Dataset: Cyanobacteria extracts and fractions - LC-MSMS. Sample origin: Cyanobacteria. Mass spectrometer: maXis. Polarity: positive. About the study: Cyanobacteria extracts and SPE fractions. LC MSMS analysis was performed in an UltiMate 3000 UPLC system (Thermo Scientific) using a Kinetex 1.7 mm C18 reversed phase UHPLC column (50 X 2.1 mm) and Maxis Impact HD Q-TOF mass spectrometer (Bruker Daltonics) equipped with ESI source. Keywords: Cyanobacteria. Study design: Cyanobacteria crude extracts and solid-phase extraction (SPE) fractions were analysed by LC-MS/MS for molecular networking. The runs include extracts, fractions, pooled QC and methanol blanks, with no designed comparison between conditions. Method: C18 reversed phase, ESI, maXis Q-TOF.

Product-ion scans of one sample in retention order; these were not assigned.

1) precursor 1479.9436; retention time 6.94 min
```
223.1508; 12
263.1880; 20
267.2151; 10
1411.9272; 15
1412.9341; 12
1475.9116; 8
1476.8822; 7
1476.9214; 7
1477.9216; 16
1479.9445; 999
```

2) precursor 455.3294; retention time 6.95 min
```
69.0327; 8
107.0521; 10
109.0708; 12
149.1083; 10
315.1463; 12
339.3122; 9
399.2025; 24
453.2709; 9
453.3205; 17
455.3292; 999
```

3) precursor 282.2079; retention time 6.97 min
```
106.0346; 17
116.0769; 17
130.0940; 16
134.0693; 543
135.0712; 50
170.0739; 14
210.1075; 53
211.1168; 79
226.1409; 28
282.2081; 999
```

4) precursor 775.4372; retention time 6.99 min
```
156.1137; 23
399.2044; 999
399.4690; 13
399.7714; 12
400.2069; 338
401.2019; 148
402.2036; 24
```

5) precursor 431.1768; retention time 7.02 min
```
108.0478; 53
150.1002; 61
156.1139; 87
179.1055; 44
210.0734; 182
211.0787; 46
243.0557; 324
244.0619; 106
367.2301; 101
431.1767; 999
```

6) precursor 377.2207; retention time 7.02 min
```
100.0430; 238
107.0532; 51
122.0760; 50
130.1363; 53
156.1142; 999
157.1172; 81
165.0642; 39
175.1247; 45
293.1978; 87
374.3723; 38
```

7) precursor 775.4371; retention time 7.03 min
```
313.2605; 27
381.2542; 22
399.2036; 999
400.2080; 226
401.2000; 95
402.2033; 21
431.1762; 65
535.4306; 39
697.4645; 49
698.4617; 33
```

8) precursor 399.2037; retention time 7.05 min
```
100.0441; 20
137.0536; 25
145.0760; 17
150.1008; 19
156.1140; 108
243.0547; 87
244.0617; 22
300.1291; 23
396.3624; 16
399.2037; 999
```

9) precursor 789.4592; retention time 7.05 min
```
243.0570; 25
381.2542; 44
399.2033; 36
427.2386; 33
431.1773; 999
432.1798; 259
433.1741; 154
434.1742; 33
434.3576; 45
787.4849; 21
```

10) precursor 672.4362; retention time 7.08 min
```
129.0272; 29
369.1715; 78
557.2052; 43
613.2709; 79
614.2686; 39
669.3342; 106
669.3837; 53
670.3428; 61
670.4334; 41
672.4366; 999
```

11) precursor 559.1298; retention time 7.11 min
```
223.0451; 26
224.0460; 15
225.0390; 23
286.9944; 21
299.0492; 19
301.0468; 21
355.0610; 14
357.0585; 44
358.0601; 16
559.1298; 999
```

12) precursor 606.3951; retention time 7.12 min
```
89.0267; 6
133.0585; 10
144.0509; 5
166.0658; 6
603.4427; 44
603.8903; 5
604.4440; 22
606.3948; 999
```

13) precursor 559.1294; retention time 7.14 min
```
223.0455; 26
224.0471; 14
225.0392; 22
286.9941; 16
299.0497; 17
301.0472; 23
356.0605; 15
357.0583; 42
358.0594; 15
559.1294; 999
```

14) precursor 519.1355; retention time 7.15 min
```
147.0399; 145
149.0194; 342
167.0322; 300
281.0374; 402
282.0385; 117
299.0491; 999
300.0499; 267
301.0473; 142
326.9549; 114
344.9663; 247
```

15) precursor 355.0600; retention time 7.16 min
```
73.0104; 224
91.0241; 73
266.9845; 505
267.9847; 83
268.9644; 293
284.9961; 999
285.9964; 190
286.9947; 141
303.0080; 92
355.0603; 89
```

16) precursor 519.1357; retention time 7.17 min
```
147.0399; 145
149.0196; 352
167.0322; 323
225.0250; 121
281.0375; 389
282.0379; 103
299.0492; 999
300.0493; 275
301.0473; 147
344.9672; 243
```

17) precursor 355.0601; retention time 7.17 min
```
73.0105; 389
91.0242; 124
266.9842; 595
267.9857; 116
268.9658; 456
284.9964; 999
285.9954; 214
286.9953; 206
303.0078; 108
355.0609; 85
```

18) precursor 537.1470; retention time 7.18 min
```
223.0456; 564
225.0254; 446
266.9844; 296
281.0371; 200
284.9964; 754
285.9967; 187
299.0492; 546
355.0604; 999
356.0609; 344
357.0585; 198
```

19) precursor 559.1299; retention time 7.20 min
```
111.9992; 18
223.0437; 35
225.0384; 24
245.1422; 24
301.0486; 28
357.0586; 49
358.0575; 21
378.2802; 22
411.3545; 25
559.1295; 999
```

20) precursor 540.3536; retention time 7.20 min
```
223.0457; 434
225.0255; 205
266.9847; 149
284.9961; 445
299.0492; 277
355.0606; 956
356.0614; 496
357.0584; 322
371.0923; 190
540.3534; 999
```

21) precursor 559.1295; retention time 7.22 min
```
223.0444; 35
224.0465; 18
225.0310; 20
225.0415; 25
286.9938; 20
299.0508; 19
301.0465; 24
356.0599; 19
357.0571; 43
559.1293; 999
```

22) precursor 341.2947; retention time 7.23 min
```
71.0466; 27
81.0358; 34
85.0670; 44
95.0538; 80
107.0547; 22
109.0713; 47
284.2808; 999
285.2835; 110
339.2776; 70
341.2949; 188
```

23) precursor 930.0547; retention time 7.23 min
```
96.9961; 185
157.0251; 413
185.0225; 301
199.0397; 61
223.1508; 46
249.0812; 255
250.0831; 44
925.6498; 67
926.6527; 999
927.6555; 364
```

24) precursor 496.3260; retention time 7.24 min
```
89.0265; 10
133.0591; 11
144.0509; 7
177.0882; 8
188.0815; 5
493.3186; 15
493.8185; 9
494.3345; 9
496.3258; 999
```

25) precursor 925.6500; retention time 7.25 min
```
96.9961; 9
157.0244; 14
185.0235; 12
249.0805; 5
923.6358; 6
925.6505; 999
```

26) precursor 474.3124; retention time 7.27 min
```
87.0102; 9
123.0865; 8
166.0141; 9
166.0662; 14
177.0883; 12
471.3037; 44
471.3571; 35
471.8041; 16
472.3055; 23
474.3120; 999
```

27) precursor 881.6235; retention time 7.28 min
```
881.6234; 999
```

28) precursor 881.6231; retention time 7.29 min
```
381.2892; 9
881.6230; 999
```

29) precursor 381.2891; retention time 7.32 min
```
111.9983; 28
130.9743; 77
148.9883; 40
223.0297; 69
341.2259; 143
342.2293; 56
359.2353; 107
360.2356; 67
361.2401; 36
381.2894; 999
```

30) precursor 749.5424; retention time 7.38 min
```
701.4870; 7
747.4711; 5
747.5265; 7
749.5416; 999
```

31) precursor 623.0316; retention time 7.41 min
```
393.9638; 179
413.9689; 122
415.9660; 131
455.9820; 157
475.9889; 172
477.9843; 310
540.0035; 815
541.0067; 86
558.0157; 265
623.0323; 999
```

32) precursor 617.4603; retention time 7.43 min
```
393.9625; 6
475.9879; 6
477.9854; 8
540.0036; 23
558.0149; 8
615.4276; 7
617.4598; 999
```

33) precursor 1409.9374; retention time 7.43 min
```
723.4709; 6
1407.9113; 21
1409.9379; 999
```

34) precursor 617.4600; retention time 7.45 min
```
393.9631; 7
455.9804; 6
475.9917; 5
477.9844; 11
540.0040; 23
558.0154; 9
617.4601; 999
```

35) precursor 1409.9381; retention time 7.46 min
```
96.9959; 19
155.0476; 17
185.0236; 26
223.1530; 18
249.0806; 25
709.4533; 20
1405.9080; 42
1406.8997; 52
1407.9043; 100
1409.9366; 999
```

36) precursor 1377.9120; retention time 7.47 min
```
157.0237; 7
223.1493; 11
263.1857; 8
495.3233; 11
1093.6721; 7
1373.8778; 7
1374.7781; 8
1375.0920; 8
1375.8917; 79
1377.9108; 999
```

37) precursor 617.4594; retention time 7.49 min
```
393.9649; 95
413.9690; 62
415.9642; 64
455.9815; 73
475.9901; 91
477.9865; 140
540.0027; 363
558.0135; 126
615.4249; 136
617.4601; 999
```

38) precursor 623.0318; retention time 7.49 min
```
393.9638; 160
413.9699; 106
415.9646; 117
455.9824; 132
475.9894; 162
477.9849; 273
540.0042; 765
541.0076; 93
558.0141; 244
623.0314; 999
```

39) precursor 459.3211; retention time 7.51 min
```
177.1046; 525
225.0251; 190
229.1425; 314
295.1926; 896
296.1963; 322
299.0487; 189
403.2563; 646
404.2596; 183
457.3444; 156
459.3201; 999
```

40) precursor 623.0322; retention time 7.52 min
```
393.9621; 163
413.9689; 79
415.9657; 90
455.9824; 135
475.9907; 152
477.9854; 321
540.0037; 785
541.0054; 75
558.0152; 251
623.0319; 999
```

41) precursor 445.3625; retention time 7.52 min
```
145.0724; 12
167.0306; 13
359.0178; 15
360.0182; 11
409.3408; 11
428.3543; 11
441.3510; 11
442.3530; 999
443.3556; 274
445.3628; 107
```

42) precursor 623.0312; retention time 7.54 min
```
393.9629; 176
413.9717; 83
415.9666; 92
455.9837; 152
475.9915; 160
477.9849; 281
540.0044; 794
541.0078; 82
558.0159; 258
623.0327; 999
```

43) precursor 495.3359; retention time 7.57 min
```
493.3440; 19
495.3362; 999
```

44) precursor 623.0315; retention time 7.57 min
```
393.9629; 193
413.9698; 116
415.9662; 104
455.9843; 145
475.9885; 207
477.9856; 313
540.0035; 914
541.0056; 104
558.0144; 300
623.0316; 999
```

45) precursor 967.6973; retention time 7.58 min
```
967.6981; 999
```

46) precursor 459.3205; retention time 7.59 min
```
177.1048; 356
178.1086; 57
239.1266; 34
243.0557; 134
269.1734; 44
283.1942; 42
295.1908; 57
347.1901; 35
403.2570; 50
459.3211; 999
```

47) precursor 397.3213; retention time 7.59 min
```
81.0352; 26
95.0535; 28
158.1288; 27
174.9915; 52
294.3066; 42
336.3527; 999
337.3544; 263
338.3613; 41
378.3607; 59
397.3215; 469
```

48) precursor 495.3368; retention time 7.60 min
```
173.1299; 6
244.0626; 9
492.3243; 6
492.3676; 6
493.3433; 32
495.3363; 999
```

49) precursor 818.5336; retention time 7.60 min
```
177.0895; 25
355.0687; 20
463.1517; 195
464.1517; 53
465.1429; 41
815.5081; 27
815.5748; 22
816.5503; 27
816.6060; 21
818.5334; 999
```

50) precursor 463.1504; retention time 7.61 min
```
137.0545; 165
150.0645; 96
150.0997; 140
179.1051; 139
210.0723; 242
225.0251; 80
243.0553; 999
244.0578; 114
460.3240; 245
463.1493; 232
```

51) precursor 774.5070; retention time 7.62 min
```
89.0268; 10
133.0597; 13
144.0513; 8
177.0915; 7
188.0817; 7
699.4791; 15
700.4825; 9
772.0256; 16
772.5326; 17
774.5059; 999
```

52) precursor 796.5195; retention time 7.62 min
```
133.0584; 30
409.2854; 232
410.2880; 51
411.2907; 20
463.1448; 34
792.5513; 18
793.5556; 79
794.0420; 22
794.5345; 62
796.5208; 999
```

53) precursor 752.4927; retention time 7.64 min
```
89.0265; 9
133.0582; 20
144.0508; 10
166.0665; 9
177.0894; 11
188.0813; 7
749.5287; 8
750.0130; 12
750.5169; 16
752.4923; 999
```

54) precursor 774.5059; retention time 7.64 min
```
133.0583; 21
166.0666; 21
177.0889; 16
409.2856; 39
699.4825; 31
700.4810; 15
771.4844; 12
772.0228; 19
772.5271; 25
774.5060; 999
```

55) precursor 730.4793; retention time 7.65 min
```
89.0264; 10
133.0585; 21
144.0513; 8
166.0660; 9
177.0902; 15
188.0814; 6
728.0004; 9
728.5070; 11
730.4788; 999
```

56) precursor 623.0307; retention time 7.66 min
```
331.9439; 85
393.9638; 173
413.9704; 103
415.9653; 101
455.9838; 132
475.9895; 159
477.9854; 282
540.0035; 806
558.0154; 262
623.0317; 999
```

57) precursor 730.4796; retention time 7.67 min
```
89.0260; 10
133.0586; 12
144.0501; 7
166.0663; 10
177.0898; 9
188.0822; 7
221.1203; 5
727.9971; 6
728.5020; 8
730.4794; 999
```

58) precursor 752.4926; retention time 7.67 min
```
89.0275; 14
133.0591; 17
166.0668; 15
177.0898; 14
708.4658; 13
749.4844; 23
749.5325; 27
750.0181; 10
750.5132; 22
752.4916; 999
```

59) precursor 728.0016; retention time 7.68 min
```
89.0258; 420
133.0582; 999
144.0511; 912
166.0665; 638
177.0902; 771
188.0825; 481
285.2286; 342
725.4902; 360
726.4502; 479
728.0013; 473
```

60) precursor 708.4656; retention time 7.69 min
```
89.0258; 7
133.0587; 11
144.0507; 6
166.0672; 7
177.0897; 9
377.2076; 5
705.5038; 6
705.9836; 5
706.4874; 8
708.4655; 999
```

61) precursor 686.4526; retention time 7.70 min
```
89.0260; 12
133.0585; 17
144.0485; 9
166.0662; 7
177.0900; 13
188.0817; 7
683.9712; 5
684.4823; 5
686.4515; 999
```

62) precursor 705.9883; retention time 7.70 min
```
89.0267; 279
133.0580; 481
144.0506; 225
166.0663; 337
177.0892; 224
188.0827; 193
221.1219; 150
377.2104; 119
703.4982; 999
705.9881; 155
```

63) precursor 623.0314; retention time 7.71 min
```
331.9428; 91
393.9629; 151
413.9694; 85
415.9649; 96
455.9817; 128
475.9884; 168
477.9846; 293
540.0032; 798
558.0153; 241
623.0321; 999
```

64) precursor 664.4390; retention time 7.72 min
```
89.0262; 7
133.0585; 16
144.0503; 7
166.0664; 7
177.0901; 9
662.4634; 5
664.4382; 999
```

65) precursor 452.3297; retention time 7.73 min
```
100.0443; 20
118.0571; 29
140.0421; 9
167.9693; 12
174.0899; 344
175.0936; 30
196.0736; 21
198.1640; 11
199.9458; 20
452.3289; 999
```

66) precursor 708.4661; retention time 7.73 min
```
133.0582; 20
452.3297; 16
642.4287; 16
642.9296; 28
664.4354; 37
664.9369; 33
672.4247; 11
705.5005; 56
706.4797; 31
708.4656; 999
```

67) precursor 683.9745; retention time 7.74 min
```
89.0264; 558
133.0579; 999
144.0502; 753
166.0656; 603
177.0908; 525
221.1199; 410
398.2825; 579
669.5499; 483
681.4675; 448
682.4311; 406
```

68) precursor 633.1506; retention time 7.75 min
```
223.0456; 34
225.0414; 24
284.9956; 21
299.0496; 27
301.0472; 26
355.0602; 42
356.0605; 36
357.0583; 83
358.0590; 23
633.1501; 999
```

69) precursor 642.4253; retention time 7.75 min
```
89.0261; 6
133.0588; 7
144.0510; 7
177.0905; 9
639.1458; 9
639.3928; 11
642.4250; 999
```

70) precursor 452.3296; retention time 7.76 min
```
100.0441; 62
118.0572; 91
167.9714; 24
168.9721; 15
169.9645; 14
174.0897; 999
175.0939; 88
199.9445; 13
450.3417; 14
452.3286; 604
```

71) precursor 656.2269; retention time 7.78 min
```
223.0455; 304
239.0789; 121
284.9963; 268
299.0497; 296
355.0604; 999
356.0615; 435
357.0587; 269
359.0190; 163
371.0928; 269
372.0912; 100
```

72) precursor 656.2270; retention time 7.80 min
```
167.0324; 127
223.0454; 287
239.0779; 137
284.9969; 334
299.0485; 292
355.0602; 999
356.0599; 441
357.0587; 249
359.0180; 183
371.0937; 228
```

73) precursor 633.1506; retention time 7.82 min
```
223.0461; 34
225.0394; 22
286.9947; 25
299.0501; 27
301.0475; 28
355.0606; 38
356.0610; 38
357.0587; 71
358.0584; 22
633.1506; 999
```

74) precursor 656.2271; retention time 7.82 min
```
223.0466; 372
281.0379; 242
284.9963; 444
299.0479; 395
355.0603; 999
356.0597; 407
357.0598; 299
371.0915; 329
576.3834; 385
620.4092; 335
```

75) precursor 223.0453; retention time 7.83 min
```
169.0115; 87
190.9802; 768
191.9800; 94
192.9764; 62
196.9552; 64
207.0127; 898
208.0135; 108
208.9922; 999
209.9925; 144
210.9884; 111
```

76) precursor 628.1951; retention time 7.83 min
```
223.0454; 483
225.0259; 220
266.9841; 134
284.9968; 365
299.0493; 419
355.0606; 999
356.0609; 350
357.0582; 177
359.0191; 225
371.0927; 179
```

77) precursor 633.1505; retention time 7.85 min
```
223.0460; 32
225.0415; 21
286.9946; 22
299.0491; 23
301.0468; 25
355.0611; 35
356.0604; 36
357.0586; 75
358.0599; 22
633.1501; 999
```

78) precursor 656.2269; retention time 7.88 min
```
167.0308; 284
223.0467; 268
239.0795; 192
284.9969; 320
299.0511; 312
355.0599; 937
356.0611; 420
371.0927; 238
653.4152; 999
654.4285; 311
```

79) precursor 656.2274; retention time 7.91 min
```
281.0394; 63
284.9954; 67
299.0507; 121
355.0613; 306
356.0597; 91
371.0926; 63
399.2147; 63
652.4127; 207
653.4167; 999
654.4180; 309
```

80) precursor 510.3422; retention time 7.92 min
```
89.0259; 8
133.0589; 9
144.0514; 6
166.0674; 5
510.3421; 999
```

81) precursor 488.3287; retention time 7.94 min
```
89.0263; 6
133.0596; 9
144.0515; 5
177.0890; 7
481.2574; 5
488.3282; 999
```

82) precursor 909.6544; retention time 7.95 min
```
909.6544; 999
```

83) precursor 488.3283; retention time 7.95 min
```
133.0588; 9
144.0511; 6
177.0903; 5
481.2548; 8
485.3217; 6
485.3849; 11
488.3276; 999
```

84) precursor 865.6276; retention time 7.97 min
```
865.6277; 999
```

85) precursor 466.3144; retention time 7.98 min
```
223.0461; 71
225.0266; 49
226.0252; 26
299.0485; 68
300.0503; 44
301.0465; 39
463.3295; 25
463.3657; 29
464.3623; 36
466.3142; 999
```

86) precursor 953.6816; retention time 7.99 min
```
560.2948; 33
561.2972; 12
565.3992; 12
821.6040; 13
865.6277; 42
866.6302; 24
867.6304; 21
950.6065; 11
951.6750; 41
953.6806; 999
```

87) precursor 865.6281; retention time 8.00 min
```
865.6282; 999
```

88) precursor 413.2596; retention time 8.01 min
```
159.0909; 15
170.9819; 93
188.9950; 219
189.9983; 13
301.1286; 608
302.1317; 91
303.1360; 12
319.1401; 18
411.3414; 10
413.2592; 999
```

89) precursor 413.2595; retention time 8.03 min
```
159.0910; 25
170.9824; 122
188.9944; 273
189.9991; 14
199.1287; 12
213.1448; 14
301.1278; 579
302.1300; 88
395.3539; 12
413.2592; 999
```

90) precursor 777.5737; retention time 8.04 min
```
777.5740; 999
```

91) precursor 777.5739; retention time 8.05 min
```
777.5740; 999
```

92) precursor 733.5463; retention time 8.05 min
```
733.5464; 999
```

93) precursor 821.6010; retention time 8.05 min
```
413.2588; 7
818.5831; 8
819.5853; 21
821.6005; 999
```

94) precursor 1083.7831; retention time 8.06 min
```
1081.6731; 5
1081.7682; 58
1083.7828; 999
```

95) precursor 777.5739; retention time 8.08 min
```
775.5541; 30
777.5736; 999
```

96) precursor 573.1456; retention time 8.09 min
```
223.0452; 34
237.0623; 99
238.0639; 46
239.0595; 75
283.0352; 31
299.0504; 56
300.0505; 38
301.0472; 70
357.0582; 61
573.1459; 999
```

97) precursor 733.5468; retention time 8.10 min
```
731.5293; 20
733.5467; 999
```

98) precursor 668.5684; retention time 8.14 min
```
89.0264; 320
133.0590; 506
177.0892; 322
371.2180; 123
601.4666; 322
602.4678; 188
623.5078; 266
665.4387; 133
666.4346; 129
668.5684; 999
```

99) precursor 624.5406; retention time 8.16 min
```
393.9637; 30
413.9694; 20
455.9823; 26
475.9893; 28
477.9842; 48
540.0035; 119
558.0157; 41
622.0285; 999
623.0318; 168
624.5407; 23
```

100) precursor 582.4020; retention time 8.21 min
```
173.1310; 9
579.4250; 7
580.4453; 6
580.5126; 5
582.4019; 999
```
